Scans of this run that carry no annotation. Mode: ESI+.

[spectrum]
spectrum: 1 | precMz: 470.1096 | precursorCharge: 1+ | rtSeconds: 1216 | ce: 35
179.1117|0.01,202.1877|0.01,217.1773|0.01,219.1243|0.12
251.1593|0.02,330.0879|0.02,340.8772|0.06,348.1149|1.00
380.0281|0.17,452.0155|0.08

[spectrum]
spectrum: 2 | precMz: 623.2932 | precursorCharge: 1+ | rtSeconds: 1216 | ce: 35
287.1008|0.41,288.1912|0.40,289.1259|0.23,351.0474|0.09
357.1187|0.14,375.2000|0.25,379.1645|0.23,411.2344|0.83
412.3682|0.13,436.3519|0.10,442.4981|0.21,451.7615|0.20
458.9583|0.12,461.1780|0.21,469.3676|0.10,476.4623|0.09
502.9437|0.10,518.9117|0.10,526.3259|0.09,532.5208|0.10
537.2377|0.36,542.0557|0.22,544.2955|0.10,549.9272|0.12
558.7277|0.42,559.3829|0.46,563.1630|0.14,569.1716|0.09
576.6091|0.13,579.1928|0.34,582.3892|0.09,587.2968|0.16
591.2811|0.33,604.3991|0.43,605.1077|1.00,606.5029|0.14

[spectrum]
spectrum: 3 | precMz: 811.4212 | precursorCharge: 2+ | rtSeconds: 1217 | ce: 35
308.2728|0.04,439.2893|0.04,456.2051|0.03,457.3828|0.02
538.3000|0.02,555.2892|0.02,665.7857|0.12,666.5429|0.12
680.0787|0.77,681.0223|0.15,722.6737|0.21,723.4935|0.05
727.9547|0.10,736.3471|1.00,737.0544|0.91,737.9829|0.04
780.5121|0.02,787.8649|0.16,788.6466|0.16,793.1616|0.07
794.0577|0.06,795.2524|0.02,801.5422|0.05,802.2455|0.09
994.4453|0.06,995.5451|0.03,1065.4884|0.14,1066.4276|0.08
1067.3682|0.03,1164.5110|0.30,1165.5266|0.15,1166.5206|0.05
1221.5162|0.09,1222.5159|0.08,1223.5134|0.03,1358.7872|0.02

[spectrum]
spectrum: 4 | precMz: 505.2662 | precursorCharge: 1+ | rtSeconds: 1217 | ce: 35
147.1532|0.12,185.8473|0.12,210.8896|0.21,245.0191|0.15
268.9916|0.11,280.3078|0.12,289.0056|0.13,301.0740|0.13
327.3121|0.11,340.1298|0.10,343.2076|0.45,355.1502|0.21
357.4078|0.12,375.2421|0.13,385.0900|0.31,415.0171|0.10
416.2083|0.17,417.1711|0.11,418.4109|0.18,425.0693|0.20
431.1742|0.11,432.9973|0.15,437.7306|0.16,443.3376|0.18
449.5302|0.10,458.9688|0.41,461.3902|0.47,464.2225|0.18
466.8090|0.29,468.9232|0.30,472.9276|0.59,474.2552|0.18
482.1098|0.13,487.0755|1.00,488.3758|0.16,490.2918|0.11

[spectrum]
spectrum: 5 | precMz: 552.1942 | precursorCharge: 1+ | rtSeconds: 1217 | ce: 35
166.1438|0.01,178.0390|0.02,181.1232|0.46,209.0815|0.06
269.0705|1.00,324.2566|0.02,389.2209|0.01,534.0776|0.01

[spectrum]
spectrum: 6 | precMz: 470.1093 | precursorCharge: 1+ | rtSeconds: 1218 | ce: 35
179.1303|0.02,219.1625|0.10,251.1838|0.02,330.2450|0.01
340.9287|0.05,348.0900|1.00,380.1953|0.12,452.0697|0.06

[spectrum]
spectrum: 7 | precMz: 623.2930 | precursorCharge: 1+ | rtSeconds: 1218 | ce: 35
287.2783|0.96,288.1217|0.24,289.2087|0.44,357.1204|0.19
374.3054|0.14,375.2258|0.17,401.0554|0.19,411.1422|0.93
417.2723|0.17,443.0258|0.15,451.1591|0.19,460.4448|0.14
461.3149|0.13,477.5469|0.15,503.2661|0.10,504.9266|0.12
532.4553|0.17,537.1385|0.14,542.2644|0.16,544.3825|0.14
549.7014|0.18,558.6481|0.50,559.5950|0.14,569.2011|0.12
577.9673|0.12,578.9487|0.18,587.0939|0.41,591.1299|0.27
598.0173|0.11,602.5929|0.10,604.2813|0.59,605.1190|1.00
605.8929|0.69,607.6724|0.24,608.7303|0.12,615.4673|0.11

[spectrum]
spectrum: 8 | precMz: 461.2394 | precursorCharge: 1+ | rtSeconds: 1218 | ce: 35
190.9948|0.03,213.1146|0.04,251.1967|0.07,281.2207|0.09
299.2170|0.26,301.3689|0.05,315.2446|0.13,329.0381|0.26
355.8427|0.04,365.2863|0.04,367.7705|0.05,370.9261|0.06
371.9058|0.03,373.1039|0.03,375.1410|0.03,379.7666|0.05
388.3427|0.03,399.3075|0.05,400.8161|0.10,402.8981|0.04
403.6989|0.03,408.2025|0.03,414.0765|0.03,415.0519|0.12
415.9346|0.06,416.9574|0.10,418.2168|0.05,424.6548|0.04
425.4706|0.05,428.0860|0.08,429.0158|0.04,430.0555|0.12
431.1895|0.04,443.0938|1.00,444.8151|0.17,451.9396|0.25

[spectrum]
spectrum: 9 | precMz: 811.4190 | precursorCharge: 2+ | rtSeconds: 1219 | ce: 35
308.2760|0.02,421.2000|0.01,439.1592|0.02,456.2819|0.02
538.3353|0.01,555.3057|0.01,626.3323|0.01,665.8041|0.06
666.5288|0.08,671.1207|0.02,680.0956|0.48,680.9540|0.09
722.6604|0.11,723.5317|0.03,727.5266|0.02,728.1842|0.05
736.6083|1.00,737.5311|0.13,788.0939|0.18,788.9493|0.04
793.1822|0.08,794.0325|0.04,795.2568|0.01,801.7082|0.05
994.4416|0.04,995.4471|0.02,1065.5007|0.07,1066.5088|0.04
1067.5989|0.01,1136.5330|0.01,1164.5486|0.17,1165.5338|0.09
1166.6322|0.02,1221.5830|0.06,1222.5293|0.04,1358.6672|0.01

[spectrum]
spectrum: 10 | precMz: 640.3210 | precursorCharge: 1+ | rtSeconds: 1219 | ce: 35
195.0562|0.28,213.1362|0.30,231.0680|0.24,248.9064|0.26
261.1477|0.03,267.1217|0.04,285.2714|0.10,303.1394|0.10
356.9777|0.03,363.2343|0.07,371.1567|0.03,374.8199|0.08
381.2173|0.03,389.0934|0.22,392.9479|0.12,407.0986|0.69
410.8369|0.15,425.1105|0.65,427.3801|0.03,442.3836|0.37
443.1106|1.00,460.3009|0.22,460.9617|0.75,478.0801|0.06
559.2471|0.03,569.2076|0.03,586.5093|0.05,587.1732|0.05
593.9552|0.15,604.1486|0.04,604.8870|0.24,606.9108|0.04
613.2197|0.06,621.5759|0.04,622.2087|0.19,623.0007|0.10

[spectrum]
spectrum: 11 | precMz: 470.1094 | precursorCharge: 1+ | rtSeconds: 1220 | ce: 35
179.1570|0.01,219.0974|0.08,340.9794|0.02,348.1201|1.00
380.0932|0.08,452.1243|0.04

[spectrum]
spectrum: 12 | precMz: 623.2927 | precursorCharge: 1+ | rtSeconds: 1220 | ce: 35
231.2906|0.08,287.0895|0.27,288.2010|0.28,289.2222|0.19
356.2040|0.14,375.2831|0.15,379.1863|0.21,393.0671|0.08
401.0449|0.16,411.1928|0.73,419.9877|0.15,423.9675|0.10
424.8575|0.11,440.0223|0.09,442.4277|0.14,453.2640|0.08
456.8784|0.08,461.2549|0.24,477.2612|0.13,490.0972|0.10
515.2517|0.08,542.1106|0.09,559.0495|0.66,569.4039|0.11
577.0774|0.14,578.2979|0.11,579.4603|0.13,584.3845|0.11
586.1270|0.16,587.2764|0.18,591.3064|0.21,604.2772|0.55
605.2164|1.00,607.6824|0.37,609.5884|0.19,615.2641|0.17

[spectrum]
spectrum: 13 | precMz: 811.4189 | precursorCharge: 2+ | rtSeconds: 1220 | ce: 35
308.1868|0.02,421.2662|0.01,439.2778|0.02,456.2024|0.02
538.2156|0.02,555.2855|0.01,609.3294|0.01,626.2751|0.01
666.0581|0.12,667.0746|0.02,671.1017|0.01,679.8231|0.27
680.5576|0.27,681.4539|0.03,722.7772|0.15,727.6910|0.04
728.5409|0.03,736.5861|1.00,737.4672|0.16,780.3038|0.01
788.0959|0.17,789.0110|0.04,793.1451|0.06,794.0850|0.04
801.6587|0.06,994.3760|0.04,995.4395|0.02,1065.4670|0.08
1066.5197|0.04,1164.5806|0.15,1165.5763|0.10,1166.5966|0.03
1221.5941|0.06,1222.5642|0.05,1223.5288|0.01,1359.6980|0.01

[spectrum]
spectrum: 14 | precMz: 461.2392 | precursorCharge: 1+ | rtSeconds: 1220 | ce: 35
187.1364|0.03,190.9565|0.03,227.1298|0.03,232.0195|0.09
262.9563|0.04,281.2085|0.05,299.1904|0.41,312.9005|0.03
315.2485|0.15,323.0107|0.03,329.0714|0.19,341.1386|0.08
349.3314|0.05,361.7214|0.06,367.8803|0.03,370.8617|0.15
378.1958|0.03,379.8593|0.15,386.8247|0.05,399.8490|0.04
400.8982|0.05,414.9460|0.11,416.2808|0.05,417.0519|0.06
425.3156|0.04,427.4017|0.06,429.1776|0.03,430.0764|0.05
431.0418|0.03,436.8008|0.03,440.3241|0.03,442.4497|0.15
443.0980|1.00,445.2563|0.14,446.2219|0.05,457.2244|0.04

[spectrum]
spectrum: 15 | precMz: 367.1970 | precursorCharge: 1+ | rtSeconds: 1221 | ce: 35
116.8476|0.06,147.0931|0.06,175.1057|0.12,205.1519|0.32
207.1440|0.06,217.1429|0.18,221.1370|0.68,222.1589|0.21
235.0654|0.08,243.0323|0.06,249.2377|0.07,277.2238|0.12
278.9832|0.05,279.9034|0.07,290.9666|0.08,295.2322|0.08
305.2156|0.07,307.0641|0.09,309.2143|0.06,312.1679|0.16
313.2596|0.11,321.0721|0.20,322.8693|0.15,323.7859|0.21
326.0981|0.18,330.3951|0.19,335.2016|0.12,337.0264|0.09
337.9421|0.06,338.9923|0.17,348.1632|0.29,349.1546|1.00
350.9677|0.26,351.7443|0.20,353.2134|0.10,365.2372|0.05

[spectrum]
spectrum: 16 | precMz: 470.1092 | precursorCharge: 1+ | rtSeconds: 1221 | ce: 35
179.0953|0.01,219.0702|0.09,251.0999|0.01,340.8045|0.03
348.1206|1.00,380.1645|0.10,452.1407|0.05

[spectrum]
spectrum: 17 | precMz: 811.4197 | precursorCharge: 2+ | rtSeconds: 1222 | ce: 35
308.2014|0.02,421.1934|0.01,439.3131|0.01,456.2239|0.01
538.2632|0.02,555.2990|0.01,626.2602|0.01,666.0625|0.13
666.8701|0.02,680.1005|0.47,681.0831|0.07,722.6528|0.10
723.5019|0.03,727.6686|0.05,728.4894|0.01,736.5757|1.00
737.5724|0.17,779.6328|0.01,788.0724|0.17,789.1042|0.04
793.1880|0.06,794.0645|0.04,801.6666|0.07,994.4808|0.04
995.5756|0.02,1065.5183|0.08,1066.4833|0.03,1067.3987|0.01
1164.4912|0.17,1165.5123|0.11,1166.6389|0.04,1221.5552|0.07
1222.5671|0.05,1223.5391|0.02,1358.5923|0.01

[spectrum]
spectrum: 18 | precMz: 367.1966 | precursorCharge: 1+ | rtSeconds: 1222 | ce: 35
140.8659|0.06,161.0959|0.09,178.2273|0.05,205.0494|0.36
221.1859|0.53,222.2660|0.14,247.2194|0.07,276.2997|0.08
278.0486|0.05,279.0430|0.06,279.9260|0.06,282.0915|0.24
285.8482|0.13,293.2872|0.08,294.1908|0.07,295.3209|0.06
304.0764|0.10,305.1667|0.11,306.2404|0.10,307.1075|0.08
317.3668|0.08,321.0428|0.28,321.7504|0.06,323.0409|0.16
326.1738|0.14,328.9829|0.12,330.3870|0.19,331.2510|0.28
335.1063|0.17,344.6546|0.06,348.3638|0.63,349.2112|1.00
350.2184|0.10,351.0020|0.27,351.8693|0.18,358.1799|0.22

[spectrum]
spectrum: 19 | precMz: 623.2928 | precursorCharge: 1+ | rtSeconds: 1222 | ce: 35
287.0707|0.18,288.2147|0.18,289.1876|0.18,375.1865|0.16
379.3956|0.16,395.2958|0.08,411.0579|0.58,412.1811|0.06
429.1748|0.07,431.2663|0.06,442.4286|0.17,443.3365|0.09
457.0384|0.06,460.4875|0.20,461.2584|0.07,489.0040|0.09
532.8995|0.07,541.9160|0.12,545.0177|0.06,549.8201|0.10
553.0486|0.07,559.0900|0.41,563.1006|0.09,565.2053|0.09
577.1863|0.18,578.2968|0.07,579.4035|0.17,583.8570|0.15
586.1910|0.10,587.2157|0.14,591.3468|0.26,602.2953|0.07
605.0612|1.00,607.5358|0.17,608.5510|0.13,611.4786|0.08

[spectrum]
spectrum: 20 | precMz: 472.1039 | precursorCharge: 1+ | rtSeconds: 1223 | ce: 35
170.1219|0.01,179.1208|0.02,202.2066|0.02,217.1546|0.02
219.0896|0.18,220.1979|0.03,221.1335|0.11,251.1024|0.02
253.0997|0.05,284.9523|0.03,314.0823|0.02,330.1832|0.01
332.1400|0.01,342.0660|0.03,343.0541|0.16,348.1214|1.00
349.1718|0.14,350.1355|0.74,380.0530|0.12,381.1045|0.07
382.1133|0.33,397.1776|0.02,413.3394|0.01,414.1605|0.02
431.0466|0.01,436.0833|0.01,453.4415|0.03,454.0802|0.11
456.2188|0.01,462.3930|0.04

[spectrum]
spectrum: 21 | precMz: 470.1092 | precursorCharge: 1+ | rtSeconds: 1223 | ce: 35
179.1468|0.01,202.1444|0.01,217.1812|0.01,219.1106|0.14
251.0658|0.03,340.8145|0.09,348.0733|1.00,380.0608|0.18
452.0011|0.05

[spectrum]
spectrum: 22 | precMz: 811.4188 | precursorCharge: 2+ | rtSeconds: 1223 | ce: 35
308.2303|0.02,439.1439|0.01,456.2686|0.02,538.4036|0.02
555.3587|0.01,626.2751|0.02,666.0657|0.13,667.0222|0.02
671.8365|0.01,679.8430|0.27,680.5352|0.28,681.4778|0.03
722.3820|0.07,723.1751|0.07,723.9965|0.01,727.7371|0.05
728.5312|0.02,736.6077|1.00,737.5245|0.16,780.3520|0.01
787.8664|0.09,788.6518|0.11,793.1132|0.06,794.0952|0.04
801.7900|0.07,994.5738|0.03,995.4869|0.02,1065.5325|0.07
1066.6277|0.05,1067.5437|0.01,1164.6152|0.17,1165.5798|0.08
1166.5923|0.04,1221.6069|0.06,1222.5996|0.04,1223.6790|0.02

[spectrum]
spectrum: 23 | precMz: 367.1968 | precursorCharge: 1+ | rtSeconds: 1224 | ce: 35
177.1559|0.05,201.1267|0.06,205.1492|0.15,217.1431|0.07
221.1909|0.43,222.1382|0.09,225.1457|0.06,235.2873|0.05
249.0570|0.09,251.2664|0.05,267.1145|0.04,277.2867|0.11
279.9042|0.07,282.0466|0.08,282.9946|0.04,289.3311|0.04
293.2898|0.08,306.3485|0.05,307.0843|0.06,320.9914|0.20
323.0466|0.25,326.0688|0.08,330.0613|0.05,331.2552|0.12
335.3065|0.08,337.1804|0.11,338.9629|0.08,339.9944|0.06
341.6652|0.14,344.3035|0.05,349.0741|1.00,350.3938|0.11
351.1337|0.22,352.0847|0.21,353.2421|0.05,357.8571|0.24

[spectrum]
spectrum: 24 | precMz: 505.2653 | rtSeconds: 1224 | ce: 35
175.1680|0.17,193.1662|0.26,210.9693|0.17,257.2637|0.07
261.1501|0.13,273.1093|0.06,278.9326|0.06,283.0071|0.15
325.1859|0.21,335.2383|0.07,339.0945|0.19,343.2340|0.33
352.6940|0.11,353.4090|0.06,366.2275|0.06,371.1743|0.06
398.9312|0.11,413.2894|0.06,419.3606|0.20,423.6513|0.08
430.3702|0.09,437.3818|0.12,445.1046|0.20,446.8467|0.06
458.9044|0.15,461.2426|0.49,463.7171|0.07,466.1729|0.12
469.0572|0.11,473.0429|0.45,487.1617|1.00,488.3701|0.24
489.0671|0.13,490.2516|0.09,491.1903|0.06,496.2296|0.39

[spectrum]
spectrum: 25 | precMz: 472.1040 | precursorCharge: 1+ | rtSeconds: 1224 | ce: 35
179.0525|0.05,181.0631|0.01,202.0069|0.01,217.1307|0.04
219.0670|0.32,220.0034|0.07,221.1100|0.11,251.0186|0.05
252.2039|0.02,253.1703|0.05,284.9369|0.02,309.2328|0.03
330.1791|0.01,332.0866|0.02,340.7940|0.04,341.9840|0.12
342.9988|0.21,348.0924|1.00,349.2106|0.36,350.1239|0.67
370.1176|0.01,380.1063|0.22,381.0666|0.15,382.1624|0.47
395.9028|0.01,397.0104|0.01,413.0270|0.02,414.0180|0.02
425.0532|0.01,430.0506|0.02,431.0550|0.01,453.0900|0.03
454.0202|0.13,455.1144|0.02,455.9772|0.01,462.3216|0.02

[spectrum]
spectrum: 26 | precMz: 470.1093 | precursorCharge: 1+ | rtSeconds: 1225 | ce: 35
179.1269|0.02,202.0353|0.02,217.1251|0.02,219.1224|0.22
251.1292|0.05,330.2446|0.01,340.8965|0.14,348.1538|1.00
380.0736|0.30,412.0475|0.02,451.9719|0.04

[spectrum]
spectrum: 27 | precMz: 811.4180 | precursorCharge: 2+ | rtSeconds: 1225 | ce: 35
308.2810|0.03,439.3120|0.02,456.1904|0.03,538.2922|0.02
555.3558|0.02,626.3417|0.01,666.0798|0.13,667.0132|0.03
671.4408|0.02,679.8137|0.27,680.5333|0.26,681.5257|0.02
722.4232|0.06,723.1219|0.06,727.6228|0.04,728.5233|0.01
736.5552|1.00,737.4704|0.17,780.1829|0.01,788.0696|0.18
789.0791|0.04,793.1848|0.08,793.9516|0.04,801.4036|0.03
802.0809|0.05,994.4329|0.05,995.5779|0.02,1065.5122|0.07
1066.5308|0.04,1067.6262|0.01,1164.5725|0.16,1165.5659|0.09
1166.6587|0.02,1221.5535|0.07,1222.6211|0.03,1223.5859|0.01

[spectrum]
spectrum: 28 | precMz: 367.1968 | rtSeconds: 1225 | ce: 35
174.9860|0.15,187.1166|0.08,191.1966|0.06,205.2327|0.17
217.2462|0.12,221.2099|0.61,222.1607|0.18,246.0162|0.10
248.9973|0.08,261.2289|0.08,262.1677|0.08,281.9816|0.07
293.1978|0.20,295.0223|0.15,300.2405|0.06,301.2983|0.08
305.1270|0.08,306.2819|0.06,311.1498|0.07,313.3092|0.07
314.1451|0.06,321.0472|0.24,321.6923|0.08,322.8838|0.39
326.1913|0.11,331.3061|0.29,337.1957|0.07,339.1942|0.13
341.7717|0.26,346.1595|0.08,349.2090|1.00,350.0614|0.09
350.8041|0.42,351.8907|0.22,352.8149|0.11,357.7675|0.22

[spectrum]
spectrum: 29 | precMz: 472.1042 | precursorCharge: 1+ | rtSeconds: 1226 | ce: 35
170.1872|0.01,179.1788|0.03,202.1278|0.01,204.1876|0.02
217.1028|0.03,219.0164|0.30,220.0569|0.06,221.1802|0.13
251.0750|0.06,252.2156|0.02,253.1683|0.06,285.0066|0.02
307.1756|0.01,309.2745|0.02,329.9477|0.01,332.1346|0.03
341.0747|0.04,342.0848|0.09,343.0211|0.26,348.1107|1.00
349.1489|0.26,350.1668|0.74,380.0684|0.23,381.2664|0.20
382.0512|0.45,396.8872|0.04,413.8682|0.04,425.8643|0.02
430.9667|0.02,453.2584|0.02,454.1686|0.07,462.4034|0.02

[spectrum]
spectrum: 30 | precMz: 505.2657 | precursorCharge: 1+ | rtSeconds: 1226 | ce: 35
185.2330|0.10,211.1082|0.21,245.0118|0.10,257.2257|0.10
261.2915|0.09,283.3338|0.14,307.1923|0.12,313.3224|0.19
325.0861|0.14,327.1077|0.08,343.2357|0.37,371.2034|0.13
372.3675|0.11,373.3126|0.15,385.1464|0.12,390.1440|0.08
393.3461|0.13,398.8099|0.13,401.1001|0.12,419.2163|0.16
429.0526|0.09,430.2050|0.10,437.4355|0.11,445.3229|0.17
459.0907|0.25,461.0578|0.78,464.2998|0.09,466.8827|0.09
469.2590|0.15,473.0783|0.81,479.2589|0.09,482.7101|0.13
487.1558|1.00,488.4369|0.22,489.1839|0.22,489.9669|0.15

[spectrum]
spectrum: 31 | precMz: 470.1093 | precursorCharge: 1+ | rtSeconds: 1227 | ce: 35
179.0591|0.02,202.1713|0.01,217.1230|0.02,219.1082|0.22
251.1020|0.04,330.1992|0.01,340.9767|0.14,348.1363|1.00
380.1470|0.30,394.9207|0.01,451.9743|0.03

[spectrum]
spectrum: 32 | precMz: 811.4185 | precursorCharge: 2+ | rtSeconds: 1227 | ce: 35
308.1705|0.05,421.1281|0.02,439.1587|0.03,456.2877|0.03
538.2574|0.03,555.3771|0.02,666.1003|0.22,667.0564|0.05
679.8336|0.55,680.6055|0.50,682.2132|0.02,722.6353|0.23
723.5410|0.03,727.6362|0.07,728.4634|0.04,736.3111|0.97
737.0181|1.00,737.9335|0.04,780.3157|0.03,787.9073|0.20
788.6433|0.15,793.1784|0.13,794.0573|0.06,795.2110|0.02
801.7744|0.11,994.3892|0.05,995.4792|0.04,1065.4399|0.10
1066.4297|0.08,1067.4764|0.02,1164.5093|0.26,1165.5845|0.20
1166.6686|0.06,1221.5264|0.11,1222.5822|0.08,1223.6997|0.02

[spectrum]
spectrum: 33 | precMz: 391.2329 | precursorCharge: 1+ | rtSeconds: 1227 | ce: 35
133.1164|0.01,135.1424|0.05,149.0840|0.57,167.0129|0.10
193.1737|0.11,197.1311|0.01,198.2217|0.01,211.0520|0.31
229.0400|1.00,260.1267|0.06,260.7772|0.04,278.9844|0.15
330.9685|0.01,337.0807|0.02,345.1696|0.04,355.1603|0.05
358.9485|0.04,368.7351|0.01,372.2535|0.06,373.0958|0.41
374.1574|0.02

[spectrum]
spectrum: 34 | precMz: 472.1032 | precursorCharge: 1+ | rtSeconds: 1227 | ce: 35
179.1671|0.03,181.0659|0.02,202.0924|0.02,219.1340|0.36
220.2089|0.08,221.1514|0.11,241.9969|0.01,251.0738|0.05
252.1936|0.02,253.1000|0.07,266.8219|0.01,285.1055|0.02
293.1535|0.01,307.1604|0.01,309.2681|0.05,332.1773|0.01
333.2637|0.01,340.8535|0.05,341.9379|0.10,343.0245|0.21
348.0823|1.00,349.2059|0.47,350.1264|0.54,364.0485|0.01
380.0871|0.24,381.2017|0.23,382.1171|0.44,384.1353|0.02
395.9339|0.02,396.9948|0.04,414.0198|0.03,430.7852|0.01
453.1980|0.03,454.1505|0.08,455.2227|0.01,462.4526|0.03

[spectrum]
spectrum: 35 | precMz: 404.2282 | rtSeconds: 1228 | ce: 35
183.9850|0.08,191.1066|0.10,209.9576|0.14,217.0494|0.19
222.8297|0.09,241.9631|0.09,248.8215|0.24,258.8627|0.18
290.2489|0.14,291.0051|1.00,305.0771|0.20,307.2786|0.10
319.1788|0.10,329.1306|0.33,330.1687|0.35,330.8539|0.12
343.3450|0.10,344.0468|0.51,345.1729|0.22,348.2080|0.16
349.0297|0.12,349.9091|0.08,360.7657|0.30,372.2765|0.31
372.9606|0.27,381.0885|0.22,382.9958|0.09,385.3859|0.25
386.3061|0.32,388.1277|0.17,389.0528|0.26,390.7197|0.30
392.0985|0.42,394.8043|0.16,396.3380|0.33,400.8827|0.17

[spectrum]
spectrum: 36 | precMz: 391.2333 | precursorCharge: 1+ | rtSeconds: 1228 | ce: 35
133.0815|0.02,135.1685|0.04,149.1428|0.56,167.0070|0.13
175.1358|0.10,193.0974|0.19,211.0803|0.56,229.0423|1.00
260.1593|0.04,261.0012|0.01,279.0255|0.15,301.3105|0.02
333.1534|0.01,345.1490|0.02,355.1538|0.03,371.6670|0.02
373.1716|0.31,382.3625|0.03

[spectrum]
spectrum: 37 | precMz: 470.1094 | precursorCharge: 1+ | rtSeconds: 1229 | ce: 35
179.0794|0.01,202.1114|0.01,217.1813|0.01,219.0734|0.14
251.0933|0.03,330.1738|0.01,340.7991|0.11,348.1056|1.00
380.0398|0.19,412.1383|0.01,452.2200|0.02

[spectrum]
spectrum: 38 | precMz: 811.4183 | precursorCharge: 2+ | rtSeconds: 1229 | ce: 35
308.2199|0.04,421.1265|0.02,439.2910|0.03,456.2656|0.04
509.5573|0.02,665.8358|0.14,666.5057|0.14,671.1865|0.03
672.0994|0.04,680.0862|0.88,681.0456|0.18,682.1608|0.02
714.7153|0.02,722.7254|0.21,723.5078|0.06,727.6896|0.07
728.5643|0.05,736.3013|1.00,736.9298|0.77,737.5559|0.34
780.6230|0.04,788.1350|0.32,788.9708|0.09,793.1402|0.16
794.0164|0.07,801.7823|0.10,994.4551|0.07,995.4689|0.03
1065.5574|0.13,1066.6018|0.08,1164.5312|0.28,1165.4854|0.17
1166.4919|0.06,1221.5408|0.10,1222.5305|0.07,1223.6669|0.03

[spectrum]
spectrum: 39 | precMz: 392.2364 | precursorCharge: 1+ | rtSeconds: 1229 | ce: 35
143.9605|0.11,149.1777|0.14,198.2474|0.08,199.0805|0.08
201.9585|0.13,229.2846|0.28,230.2026|0.79,260.0132|0.11
262.2440|0.13,271.2628|0.12,278.0237|0.24,279.0061|0.10
301.8450|0.12,303.0811|0.20,306.3771|0.13,307.0293|0.11
310.3096|0.41,315.1075|0.12,323.9834|0.09,326.7503|0.22
330.1288|0.17,333.0991|0.10,346.0010|0.39,348.2635|0.13
356.0071|0.54,359.0448|0.26,362.1029|0.12,363.2245|0.23
364.0796|0.11,365.7979|0.12,374.0783|1.00,375.3573|0.16
377.0604|0.39,382.6915|0.19,383.7152|0.19,388.8380|0.13

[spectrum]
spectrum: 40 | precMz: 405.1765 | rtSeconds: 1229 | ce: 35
138.1829|0.05,169.0551|0.15,190.9334|0.13,212.9346|0.07
227.0152|0.20,243.0960|0.19,261.0788|0.10,271.0443|0.07
285.1717|0.05,291.1061|0.61,302.8471|0.19,305.0784|0.05
315.1168|0.09,317.8605|0.06,319.1726|0.12,324.3672|0.12
331.1693|0.21,341.1830|0.10,343.2586|0.05,345.1584|0.73
346.1196|0.11,347.9569|0.07,349.2063|0.14,355.1772|0.06
358.7993|0.26,360.3618|0.05,361.1649|0.18,367.2622|0.08
368.9958|0.07,373.0664|1.00,375.1975|0.16,376.4579|0.18
377.1087|0.35,387.1077|0.91,387.9066|0.13,396.7806|0.10

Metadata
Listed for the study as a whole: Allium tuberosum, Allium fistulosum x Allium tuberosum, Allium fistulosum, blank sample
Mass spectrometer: LTQ-FT (Thermo Fisher Scientific)
Sample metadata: tissue: leaf; cultivar: Kinumidori; organism: Allium tuberosum
Study: Comaparaive metabolite analysis of three Allium species
